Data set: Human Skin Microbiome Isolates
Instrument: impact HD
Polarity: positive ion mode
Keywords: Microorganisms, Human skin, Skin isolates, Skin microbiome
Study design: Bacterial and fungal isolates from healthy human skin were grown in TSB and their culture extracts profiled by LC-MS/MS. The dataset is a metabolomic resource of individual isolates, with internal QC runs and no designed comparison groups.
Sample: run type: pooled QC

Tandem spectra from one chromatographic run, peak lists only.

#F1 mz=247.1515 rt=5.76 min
| ProductMz | height |
| --- | --- |
| 83.0263 | 8 |
| 103.0256 | 6 |
| 107.0313 | 9 |
| 120.0524 | 25 |
| 124.0597 | 100 |
| 125.0645 | 6 |
| 148.0631 | 18 |
| 154.0493 | 18 |
| 165.0915 | 8 |
| 172.0888 | 8 |

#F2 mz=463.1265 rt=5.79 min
| ProductMz | height |
| --- | --- |
| 207.0139 | 17 |
| 223.0465 | 59 |
| 224.0471 | 13 |
| 225.0264 | 96 |
| 226.0266 | 23 |
| 281.0384 | 30 |
| 284.9969 | 15 |
| 299.0500 | 100 |
| 300.0505 | 29 |
| 301.0475 | 16 |

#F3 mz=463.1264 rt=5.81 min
| ProductMz | height |
| --- | --- |
| 207.0140 | 19 |
| 223.0466 | 51 |
| 224.0482 | 15 |
| 225.0264 | 92 |
| 226.0276 | 19 |
| 281.0385 | 28 |
| 284.9973 | 14 |
| 299.0502 | 100 |
| 300.0507 | 34 |
| 301.0484 | 15 |

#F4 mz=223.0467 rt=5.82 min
| ProductMz | height |
| --- | --- |
| 132.9872 | 9 |
| 151.0009 | 8 |
| 169.0141 | 10 |
| 190.9808 | 86 |
| 196.9578 | 7 |
| 207.0137 | 63 |
| 208.0157 | 8 |
| 208.9947 | 100 |
| 209.9922 | 11 |
| 210.9895 | 12 |

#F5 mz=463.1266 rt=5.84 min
| ProductMz | height |
| --- | --- |
| 207.0149 | 21 |
| 223.0467 | 49 |
| 224.0465 | 11 |
| 225.0262 | 100 |
| 226.0266 | 30 |
| 281.0382 | 25 |
| 284.9992 | 18 |
| 299.0497 | 98 |
| 300.0512 | 25 |
| 301.0470 | 13 |

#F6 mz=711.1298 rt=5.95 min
| ProductMz | height |
| --- | --- |
| 198.9565 | 24 |
| 231.0667 | 6 |
| 299.2455 | 18 |
| 300.2503 | 5 |
| 313.2640 | 15 |
| 341.2603 | 66 |
| 342.2622 | 15 |
| 523.4716 | 4 |
| 539.4782 | 9 |
| 711.1283 | 100 |

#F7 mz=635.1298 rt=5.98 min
| ProductMz | height |
| --- | --- |
| 283.2552 | 2 |
| 304.2493 | 2 |
| 353.2581 | 15 |
| 354.2614 | 2 |
| 633.1437 | 2 |
| 633.4539 | 11 |
| 635.1307 | 100 |

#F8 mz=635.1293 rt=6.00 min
| ProductMz | height |
| --- | --- |
| 304.2469 | 1 |
| 353.2590 | 5 |
| 356.0606 | 1 |
| 357.0622 | 3 |
| 617.1275 | 1 |
| 633.1600 | 3 |
| 633.4531 | 6 |
| 635.1288 | 100 |

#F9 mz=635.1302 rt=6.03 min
| ProductMz | height |
| --- | --- |
| 617.1152 | 3 |
| 633.1487 | 2 |
| 633.4542 | 7 |
| 635.1296 | 100 |

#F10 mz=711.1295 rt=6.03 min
| ProductMz | height |
| --- | --- |
| 198.9543 | 24 |
| 216.9672 | 5 |
| 299.2451 | 15 |
| 300.2516 | 3 |
| 313.2643 | 6 |
| 341.2593 | 39 |
| 342.2622 | 9 |
| 524.4683 | 4 |
| 539.4609 | 4 |
| 711.1307 | 100 |

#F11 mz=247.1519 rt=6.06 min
| ProductMz | height |
| --- | --- |
| 70.0306 | 6 |
| 83.0271 | 5 |
| 98.0315 | 7 |
| 107.0321 | 7 |
| 120.0525 | 28 |
| 121.0568 | 8 |
| 124.0605 | 100 |
| 148.0637 | 21 |
| 154.0509 | 24 |
| 165.0883 | 8 |

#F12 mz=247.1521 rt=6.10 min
| ProductMz | height |
| --- | --- |
| 70.0288 | 4 |
| 83.0285 | 8 |
| 98.0297 | 8 |
| 103.0239 | 6 |
| 107.0328 | 9 |
| 120.0535 | 34 |
| 124.0605 | 100 |
| 125.0630 | 8 |
| 148.0652 | 34 |
| 154.0494 | 18 |
